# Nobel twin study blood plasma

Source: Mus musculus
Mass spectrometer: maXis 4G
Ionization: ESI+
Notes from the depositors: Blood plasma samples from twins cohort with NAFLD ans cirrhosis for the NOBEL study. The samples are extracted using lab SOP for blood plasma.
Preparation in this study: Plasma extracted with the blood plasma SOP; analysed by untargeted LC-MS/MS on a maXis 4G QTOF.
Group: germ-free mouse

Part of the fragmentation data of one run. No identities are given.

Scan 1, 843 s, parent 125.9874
115.944 : 7%, 102.972 : 18%, 88.933 : 4%, 84.961 : 100%

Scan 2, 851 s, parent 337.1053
337.106 : 100%, 313.381 : 13%, 300.878 : 13%, 298.028 : 13%, 296.906 : 10%, 278.865 : 18%, 272.913 : 13%, 269.875 : 21%,
267.880 : 11%, 261.830 : 10%, 249.902 : 12%, 248.852 : 11%, 247.077 : 15%, 195.017 : 13%, 175.949 : 11%, 175.116 : 12%,
153.125 : 13%, 117.937 : 11%

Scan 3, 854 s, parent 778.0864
737.048 : 16%, 736.038 : 71%, 735.926 : 16%, 723.514 : 16%, 693.994 : 100%, 683.727 : 17%, 647.148 : 14%, 621.380 : 17%,
561.966 : 15%, 526.324 : 20%, 525.017 : 15%, 475.295 : 16%, 456.723 : 15%, 436.790 : 18%, 411.946 : 14%, 368.880 : 24%,
316.871 : 18%, 276.967 : 18%

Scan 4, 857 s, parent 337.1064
314.853 : 63%, 308.362 : 54%, 293.870 : 50%, 289.064 : 20%, 276.863 : 61%, 273.860 : 30%, 266.970 : 100%, 251.850 : 37%,
246.824 : 33%, 237.035 : 56%, 225.993 : 78%, 221.865 : 52%, 213.896 : 52%, 198.846 : 28%, 191.032 : 46%, 186.876 : 74%,
181.871 : 76%, 158.896 : 41%

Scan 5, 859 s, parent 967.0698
947.600 : 8%, 924.027 : 18%, 923.000 : 36%, 922.015 : 100%, 789.988 : 10%, 781.844 : 9%, 779.018 : 9%, 716.698 : 9%,
693.713 : 8%, 668.581 : 6%, 562.668 : 6%, 556.666 : 8%, 396.766 : 7%, 317.934 : 9%, 270.921 : 7%, 247.938 : 8%,
247.850 : 7%, 115.963 : 9%

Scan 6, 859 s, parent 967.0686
923.049 : 12%, 923.004 : 14%, 922.008 : 100%, 921.935 : 7%, 819.382 : 8%, 789.996 : 7%, 766.757 : 9%, 685.159 : 8%,
527.750 : 8%, 401.955 : 9%, 379.962 : 9%, 319.929 : 12%, 268.923 : 10%, 258.962 : 7%, 249.934 : 7%, 227.934 : 18%,
155.002 : 8%, 151.941 : 7%

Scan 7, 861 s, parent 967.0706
923.049 : 17%, 922.991 : 17%, 922.004 : 100%, 789.982 : 13%, 787.340 : 9%, 732.522 : 10%, 677.990 : 16%, 677.957 : 15%,
673.274 : 9%, 651.765 : 13%, 473.928 : 9%, 469.936 : 10%, 458.484 : 10%, 372.688 : 9%, 335.734 : 13%, 299.927 : 9%,
265.034 : 9%, 160.995 : 10%

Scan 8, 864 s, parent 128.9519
128.954 : 100%, 117.009 : 12%, 111.048 : 7%, 102.015 : 3%, 100.994 : 7%, 89.942 : 8%, 86.938 : 7%, 85.050 : 9%,
85.030 : 11%

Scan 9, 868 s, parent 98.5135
96.010 : 43%, 87.092 : 7%, 87.005 : 100%, 78.001 : 38%

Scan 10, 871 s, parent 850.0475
809.010 : 17%, 808.000 : 100%, 675.975 : 6%, 543.966 : 4%, 471.955 : 4%, 431.939 : 5%, 319.939 : 7%, 245.937 : 9%,
228.911 : 9%, 175.990 : 6%

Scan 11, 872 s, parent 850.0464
850.044 : 19%, 809.004 : 25%, 808.001 : 100%, 675.979 : 7%, 655.969 : 6%, 563.969 : 5%, 471.959 : 4%, 359.945 : 7%,
299.929 : 6%, 245.934 : 4%, 175.990 : 7%

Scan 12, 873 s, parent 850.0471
850.042 : 17%, 809.011 : 14%, 807.999 : 100%, 675.998 : 7%, 247.933 : 5%, 227.927 : 5%

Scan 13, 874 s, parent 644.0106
644.015 : 100%, 583.756 : 6%, 538.829 : 6%, 515.833 : 8%, 515.714 : 4%, 480.357 : 6%, 476.886 : 6%, 474.317 : 6%,
468.958 : 11%, 405.252 : 6%, 387.412 : 6%, 377.296 : 7%, 331.178 : 5%, 308.051 : 8%, 303.996 : 8%, 270.881 : 4%,
211.095 : 6%, 125.032 : 5%

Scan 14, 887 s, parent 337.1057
337.108 : 100%, 335.215 : 12%, 333.859 : 18%, 307.847 : 14%, 290.879 : 14%, 283.897 : 14%, 279.006 : 16%, 266.922 : 13%,
263.001 : 10%, 258.092 : 16%, 255.858 : 17%, 248.912 : 10%, 217.991 : 10%, 189.933 : 16%, 175.112 : 20%, 167.881 : 12%,
123.087 : 17%, 108.090 : 13%

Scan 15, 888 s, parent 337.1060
337.107 : 100%, 334.869 : 11%, 329.925 : 8%, 313.987 : 10%, 302.869 : 9%, 281.952 : 17%, 277.141 : 10%, 275.877 : 9%,
272.946 : 10%, 246.964 : 16%, 238.038 : 12%, 216.943 : 15%, 215.045 : 11%, 213.839 : 10%, 205.861 : 10%, 173.985 : 11%,
149.063 : 12%, 115.039 : 10%

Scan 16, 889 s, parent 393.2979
393.295 : 100%, 377.931 : 12%, 368.139 : 13%, 352.209 : 10%, 348.188 : 18%, 345.841 : 10%, 341.931 : 10%, 332.031 : 11%,
315.945 : 9%, 303.947 : 10%, 290.922 : 9%, 180.832 : 13%, 176.942 : 10%, 156.947 : 8%, 150.026 : 12%, 147.001 : 9%,
144.888 : 9%, 122.059 : 9%

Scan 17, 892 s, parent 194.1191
194.119 : 70%, 178.963 : 18%, 178.121 : 21%, 177.964 : 23%, 177.007 : 47%, 176.986 : 19%, 171.961 : 37%, 170.973 : 18%,
165.994 : 19%, 164.987 : 100%, 151.955 : 24%, 144.956 : 31%, 135.043 : 31%, 131.982 : 19%, 123.965 : 18%, 120.022 : 22%,
119.005 : 22%, 107.961 : 21%

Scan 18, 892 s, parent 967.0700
939.809 : 9%, 923.024 : 22%, 922.013 : 100%, 723.792 : 10%, 719.666 : 8%, 678.994 : 7%, 678.146 : 7%, 565.966 : 9%,
458.413 : 9%, 451.953 : 7%, 373.909 : 7%, 370.676 : 7%, 363.433 : 9%, 347.377 : 8%, 228.909 : 7%, 223.082 : 8%,
186.036 : 7%, 166.025 : 6%

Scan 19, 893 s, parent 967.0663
922.945 : 19%, 922.008 : 100%, 921.727 : 17%, 872.020 : 10%, 856.782 : 12%, 760.408 : 10%, 734.218 : 12%, 635.939 : 11%,
606.031 : 12%, 594.571 : 10%, 579.015 : 10%, 538.775 : 12%, 362.832 : 12%, 259.933 : 10%, 250.914 : 11%, 236.958 : 24%,
229.926 : 10%, 142.970 : 10%
